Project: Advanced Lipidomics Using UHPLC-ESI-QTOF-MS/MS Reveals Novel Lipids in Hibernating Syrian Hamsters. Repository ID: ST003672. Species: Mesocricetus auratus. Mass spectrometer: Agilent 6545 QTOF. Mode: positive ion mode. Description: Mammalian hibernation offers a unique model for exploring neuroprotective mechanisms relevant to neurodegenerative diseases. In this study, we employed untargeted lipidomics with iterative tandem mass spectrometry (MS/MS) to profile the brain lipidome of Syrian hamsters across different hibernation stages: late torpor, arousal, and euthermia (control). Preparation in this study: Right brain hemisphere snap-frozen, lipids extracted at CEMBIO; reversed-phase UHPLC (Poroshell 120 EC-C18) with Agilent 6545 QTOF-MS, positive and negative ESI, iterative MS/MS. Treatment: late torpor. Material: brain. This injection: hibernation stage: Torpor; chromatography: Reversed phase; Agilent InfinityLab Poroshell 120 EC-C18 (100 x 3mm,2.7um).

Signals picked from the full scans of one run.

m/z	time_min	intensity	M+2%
982.851	14.12	6.6e2	-
749.748	14.14	1.3e3	-
311.007	14.14	1.1e3	-
370.991	14.14	1.0e3	-
965.841	14.14	6.7e2	-
457.289	14.14	5.1e2	-
142.158	14.14	4.8e2	-
933.907	14.15	1.9e3	-
185.168	14.15	1.1e3	-
192.138	14.15	6.6e2	-
224.212	14.15	5.3e2	-
136.112	14.15	5.1e2	-
227.211	14.15	4.9e2	-
392.990	14.17	7.8e2	-
623.013	14.17	7.7e2	-
906.890	14.17	7.6e2	-
172.096	14.17	7.5e2	-
981.846	14.19	7.3e2	-
414.981	14.19	6.2e2	-
875.854	14.19	5.9e2	-
506.960	14.19	5.6e2	-
944.911	14.19	5.5e2	-
382.404	14.19	5.0e2	-
445.381	14.20	1.1e3	-
226.992	14.20	9.7e2	-
188.965	14.20	8.8e2	-
950.917	14.20	7.3e2	-
521.336	14.20	6.3e2	-
484.411	14.20	6.0e2	-
750.753	14.20	5.8e2	-
183.186	14.20	5.2e2	-
437.353	14.22	8.0e2	-
367.033	14.22	7.2e2	-
609.593	14.22	6.7e2	-
528.437	14.22	5.3e2	-
850.987	14.22	5.0e2	-
416.373	14.22	4.9e2	-
906.859	14.24	1.2e3	46
484.384	14.24	6.5e2	-
585.446	14.24	6.0e2	-
